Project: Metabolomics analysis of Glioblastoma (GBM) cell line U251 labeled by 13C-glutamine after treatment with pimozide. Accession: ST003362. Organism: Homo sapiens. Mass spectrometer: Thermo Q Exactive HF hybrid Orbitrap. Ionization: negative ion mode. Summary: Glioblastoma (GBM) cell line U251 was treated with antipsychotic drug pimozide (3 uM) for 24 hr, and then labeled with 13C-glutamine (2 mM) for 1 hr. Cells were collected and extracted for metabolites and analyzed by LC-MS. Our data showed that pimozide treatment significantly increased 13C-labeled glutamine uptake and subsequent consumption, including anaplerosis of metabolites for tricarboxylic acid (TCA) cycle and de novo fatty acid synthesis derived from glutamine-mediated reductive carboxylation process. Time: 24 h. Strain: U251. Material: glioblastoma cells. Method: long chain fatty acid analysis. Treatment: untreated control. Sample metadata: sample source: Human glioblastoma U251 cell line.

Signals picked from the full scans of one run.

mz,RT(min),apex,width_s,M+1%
526.351,11.03,1.1e7,3,28
540.367,11.03,7.3e6,3,30
279.164,11.03,7.4e6,4,15
343.171,11.03,4.5e5,3,25
309.174,11.06,5.6e6,4,-
284.223,11.06,5.4e6,3,18
310.178,11.06,8.6e5,5,-
243.197,11.10,9.4e5,4,17
271.228,11.11,2.1e6,3,18
436.284,11.12,1.2e7,3,23
470.349,11.14,1.0e6,4,31
281.249,11.14,7.4e5,4,24
484.365,11.14,5.7e5,4,29
343.171,11.15,2.0e6,3,26
269.212,11.15,1.1e6,4,-
478.294,11.17,1.3e7,3,26
538.351,11.17,2.3e6,5,29
522.284,11.17,2.2e6,4,27
524.336,11.17,3.3e6,5,28
526.294,11.18,2.2e6,3,31
199.171,11.19,7.2e5,5,-
537.368,11.19,6.7e5,2,-
551.383,11.19,4.8e5,3,30
563.348,11.22,1.0e6,3,29
648.351,11.22,5.9e5,4,36
506.325,11.22,4.6e5,3,28
566.347,11.22,2.5e7,3,31
580.363,11.22,1.8e7,3,32
512.336,11.23,5.9e5,3,30
297.244,11.24,2.3e6,8,20
502.294,11.25,1.5e6,3,31
597.305,11.26,5.2e6,4,31
379.156,11.27,4.6e5,10,-
311.169,11.28,2.7e7,9,19
600.389,11.28,1.4e6,3,35
614.405,11.28,1.0e6,3,32
343.171,11.29,7.0e6,3,25
389.177,11.29,5.8e5,3,30
528.310,11.31,3.4e6,3,30
313.165,11.31,1.0e6,8,-
604.362,11.31,9.3e5,2,33
590.347,11.31,1.3e6,3,31
393.172,11.32,5.5e5,17,-
199.171,11.33,2.3e7,3,14
699.420,11.34,2.6e6,3,37
685.404,11.34,2.3e6,3,38
557.310,11.35,5.2e5,4,30
616.364,11.36,5.8e5,3,37
313.238,11.37,5.6e5,3,-
269.212,11.39,1.5e6,5,18
566.346,11.42,8.4e5,3,31
580.363,11.43,5.6e5,4,-
621.306,11.44,5.7e6,4,31
223.171,11.44,1.2e6,3,16
507.273,11.45,8.6e5,5,28
623.311,11.45,4.5e5,4,22
326.188,11.46,3.6e6,30,-
343.171,11.46,1.9e7,3,26
389.177,11.46,1.4e6,3,29
483.272,11.48,6.0e5,4,28
325.185,11.48,1.8e7,30,-
327.181,11.48,6.6e5,30,-
451.328,11.48,8.7e5,3,25
465.344,11.49,6.9e5,3,-
552.367,11.51,3.5e6,3,31
566.385,11.52,2.1e6,3,33
522.284,11.53,8.5e6,7,27
531.273,11.53,1.1e6,3,28
528.310,11.53,1.3e7,3,30
555.274,11.53,9.0e5,3,33
235.171,11.53,8.7e5,3,17
353.201,11.55,3.1e6,6,18
272.231,11.56,7.9e5,3,-
271.228,11.57,4.3e6,3,-
616.364,11.59,2.3e6,3,35
630.379,11.59,1.6e6,3,36
462.299,11.61,3.2e6,6,26
597.305,11.61,2.2e7,6,30
274.145,11.64,5.0e5,3,19
550.352,11.65,1.0e6,6,-
564.368,11.65,6.6e5,6,32
213.186,11.66,6.0e5,9,-
507.273,11.67,6.6e5,4,29
372.276,11.68,8.0e5,3,24
386.292,11.68,4.6e5,3,27
592.363,11.68,5.9e5,3,-
551.344,11.69,1.4e6,3,-
537.328,11.69,1.5e6,3,26
528.273,11.71,7.8e5,4,29
299.259,11.72,1.5e6,3,20
293.179,11.72,5.3e5,15,-
552.273,11.73,5.9e5,3,32
335.190,11.75,1.7e6,5,19
250.145,11.77,1.9e7,3,15
621.306,11.77,1.8e7,5,32
504.310,11.77,9.3e5,3,29
434.237,11.77,5.5e5,4,-
295.228,11.77,5.3e5,11,-
711.420,11.82,5.0e5,6,41
725.435,11.82,5.1e5,6,-
480.310,11.82,1.6e6,3,27
592.363,11.82,1.0e6,3,36
606.379,11.82,6.3e5,3,37
483.273,11.84,1.7e6,4,24
269.212,11.84,1.2e6,4,18
480.346,11.85,2.1e6,3,28
494.362,11.85,1.2e6,3,27
450.299,11.87,4.5e5,3,-
205.160,11.89,2.0e6,7,16
397.227,11.89,1.9e6,5,22
568.363,11.89,9.0e5,3,32
582.378,11.89,5.7e5,3,30
311.259,11.90,4.4e5,3,-
362.237,11.91,9.0e5,4,21
585.305,11.92,6.1e5,4,31
249.150,11.94,1.3e6,5,-
664.421,11.94,2.1e6,3,37
347.172,11.96,2.9e6,9,25
361.188,11.96,1.7e6,9,26
301.166,11.96,9.1e5,9,22
299.259,11.97,3.0e6,7,20
353.216,11.99,5.6e5,4,23
339.200,12.00,1.1e6,4,23
225.186,12.01,2.0e6,3,-
658.420,12.02,7.5e5,3,38
407.302,12.02,2.3e6,3,25
421.317,12.02,2.1e6,3,26
257.212,12.02,5.0e5,3,-
293.179,12.03,2.6e7,6,17
299.202,12.03,2.7e6,3,22
269.212,12.03,2.1e6,3,18
441.253,12.03,1.1e6,4,-
572.300,12.03,5.2e5,5,29
361.260,12.05,8.7e5,3,24
347.244,12.05,5.4e5,3,21
342.265,12.06,4.9e5,3,21
378.295,12.06,8.3e5,3,-
392.310,12.06,8.1e5,3,16
361.167,12.06,4.5e5,6,17
623.322,12.06,4.4e5,5,-
377.291,12.07,3.7e6,3,-
391.307,12.07,3.5e6,3,-
298.247,12.09,4.5e5,3,-
297.244,12.10,2.2e6,3,-
299.260,12.11,2.8e6,3,20
323.190,12.11,1.7e6,7,-
480.310,12.12,1.2e7,3,26
213.186,12.12,1.1e6,8,14
416.375,12.12,6.6e5,4,26
402.360,12.13,6.4e5,4,27
664.422,12.15,2.1e6,3,36
647.322,12.15,2.0e6,4,34
349.124,12.15,1.1e6,3,26
385.260,12.15,9.4e5,3,25
371.245,12.16,8.3e5,3,24
530.325,12.16,1.4e6,3,30
225.186,12.17,1.4e6,3,-
509.289,12.17,2.1e6,5,28
596.334,12.18,6.4e5,3,33
520.349,12.18,1.1e6,3,30
540.337,12.18,5.8e5,3,-
513.320,12.18,5.0e5,3,29
523.349,12.19,1.2e7,3,29
537.365,12.19,1.0e7,3,31
568.363,12.19,5.3e6,3,30
582.378,12.19,3.4e6,3,31
433.141,12.19,2.9e6,4,25
477.344,12.19,7.0e5,3,28
554.328,12.19,5.6e5,3,33
299.260,12.20,7.7e5,3,21
249.186,12.21,2.3e6,3,18
563.345,12.22,5.0e5,3,33
485.279,12.23,4.9e5,5,27
397.308,12.25,1.1e6,3,23
524.300,12.26,1.8e6,6,-
213.186,12.27,3.5e6,3,15
339.200,12.27,1.9e6,8,-
525.303,12.27,4.9e5,6,-
225.186,12.28,1.3e6,3,15
297.244,12.29,3.0e6,7,20
271.228,12.30,2.5e6,3,18
372.161,12.33,1.0e6,4,26
635.322,12.33,9.1e5,4,33
299.260,12.34,6.2e5,3,20
325.185,12.35,2.7e7,10,21
393.172,12.35,7.3e5,10,-
651.377,12.35,4.6e5,7,39
237.186,12.35,6.2e5,3,18
690.438,12.36,1.6e6,3,39
530.325,12.39,5.9e6,3,31
269.212,12.39,1.4e6,3,18
295.228,12.39,7.8e5,3,20
249.186,12.39,8.4e5,3,18
599.321,12.40,5.5e6,5,30
381.247,12.42,5.4e5,3,25
623.322,12.43,1.5e6,6,34
285.244,12.43,4.7e5,3,17
632.395,12.44,9.4e5,3,37
388.156,12.44,8.9e5,3,24
618.380,12.45,1.5e6,3,37
